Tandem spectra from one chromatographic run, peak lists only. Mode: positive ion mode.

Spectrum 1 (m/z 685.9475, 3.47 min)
over 25%: 133.086 / 677.397 / 677.901 / 177.112 / 393.211 / 481.261 / 437.236 / 221.137 / 678.403
5 to 25%: 305.156 / 525.288 / 111.044 / 371.220 / 569.315 / 243.121 / 327.203 / 283.177 / 287.149 / 349.182 / 482.268 / 682.868 / 261.132

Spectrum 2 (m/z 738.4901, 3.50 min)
over 25%: 133.087 / 729.935 / 177.112 / 437.238 / 730.435 / 525.291 / 732.409 / 349.186 / 481.258 / 569.316
5 to 25%: 261.133 / 113.060 / 732.909 / 111.045 / 287.151 / 283.177 / 730.945 / 613.341 / 393.210 / 736.927 / 736.431 / 463.254

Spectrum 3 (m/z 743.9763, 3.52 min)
over 25%: 741.428 / 740.927 / 741.928
5 to 25%: 133.086 / 742.429 / 732.412 / 740.397 / 437.235 / 525.288 / 481.261 / 732.916 / 177.115 / 305.155 / 393.208
up to 5%: 371.227 / 199.099 / 261.131 / 375.202 / 419.225 / 239.148 / 349.185 / 217.104

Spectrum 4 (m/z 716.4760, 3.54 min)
over 25%: 133.085 / 707.924 / 710.400
5 to 25%: 708.427 / 481.262 / 437.234 / 177.112 / 371.230 / 221.139 / 111.044 / 393.209 / 525.288 / 155.070 / 305.156 / 569.315 / 113.063 / 331.173 / 375.198 / 131.070 / 709.430 / 657.367 / 243.124

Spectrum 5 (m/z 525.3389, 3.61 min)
over 25%: 133.085 / 177.113 / 523.635 / 327.202 / 517.962 / 371.228 / 283.174 / 221.138 / 415.253 / 503.306 / 518.298 / 522.319 / 195.123 / 459.279
5 to 25%: 523.281 / 521.987 / 239.149 / 287.150 / 510.967 / 516.979 / 516.308 / 481.265

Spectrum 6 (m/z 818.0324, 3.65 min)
over 25%: 133.086 / 177.112 / 415.256 / 815.454 / 525.290 / 437.231 / 613.358
5 to 25%: 375.202 / 283.171 / 134.091 / 481.268 / 349.188 / 239.154 / 657.352 / 393.204 / 131.070 / 199.095 / 547.326 / 551.313 / 809.483 / 816.452 / 327.194

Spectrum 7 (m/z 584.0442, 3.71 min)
over 25%: 133.086 / 582.336 / 177.113 / 580.691 / 415.254 / 327.201 / 581.347 / 459.276 / 525.288 / 576.666 / 437.236 / 239.148 / 503.303 / 265.164 / 137.058 / 195.120 / 581.018
5 to 25%: 221.138 / 349.184 / 575.345 / 283.176 / 287.147

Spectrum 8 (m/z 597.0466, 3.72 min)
over 25%: 595.358 / 133.085 / 589.690 / 437.237 / 177.112 / 590.021 / 590.359 / 591.670 / 591.340 / 415.252 / 569.318 / 481.258
5 to 25%: 283.174 / 371.226 / 525.287 / 592.350 / 393.210 / 594.990 / 155.071 / 261.132 / 507.279 / 590.559

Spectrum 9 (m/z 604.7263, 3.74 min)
over 25%: 133.085 / 603.024 / 602.689 / 597.342 / 598.679 / 569.319 / 597.012 / 525.284 / 481.260 / 177.111 / 599.019 / 602.337 / 597.681 / 437.234 / 305.159 / 371.225
5 to 25%: 570.317 / 144.075 / 349.183 / 599.351 / 601.372 / 598.015

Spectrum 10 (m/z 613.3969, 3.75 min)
over 25%: 133.086 / 611.689 / 610.370 / 610.709 / 610.039 / 177.110 / 604.694 / 611.337 / 221.138 / 327.204 / 606.015
5 to 25%: 599.013 / 459.282 / 481.263 / 611.040 / 611.092 / 525.291 / 437.230 / 547.332 / 569.315 / 113.061 / 283.180

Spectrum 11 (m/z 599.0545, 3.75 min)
over 25%: 133.085 / 597.352 / 177.111 / 459.277 / 125.057 / 415.250 / 265.162 / 221.138 / 481.261 / 327.206 / 547.325 / 371.228 / 503.307 / 113.059 / 239.148 / 596.098 / 102.066
5 to 25%: 111.042 / 596.351 / 117.088 / 595.355 / 155.067

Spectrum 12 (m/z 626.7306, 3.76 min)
over 25%: 625.048 / 624.715 / 619.035 / 133.087 / 619.705 / 177.110 / 624.338 / 620.690 / 327.198 / 525.294 / 221.139
5 to 25%: 613.343 / 393.207 / 437.236 / 547.316 / 624.098 / 438.242 / 569.325 / 619.374 / 621.019 / 175.094 / 624.807

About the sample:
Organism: Homo sapiens
Acquired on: maXis
Study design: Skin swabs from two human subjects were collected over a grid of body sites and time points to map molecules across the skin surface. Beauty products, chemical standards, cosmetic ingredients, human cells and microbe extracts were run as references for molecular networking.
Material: skin swab
Study: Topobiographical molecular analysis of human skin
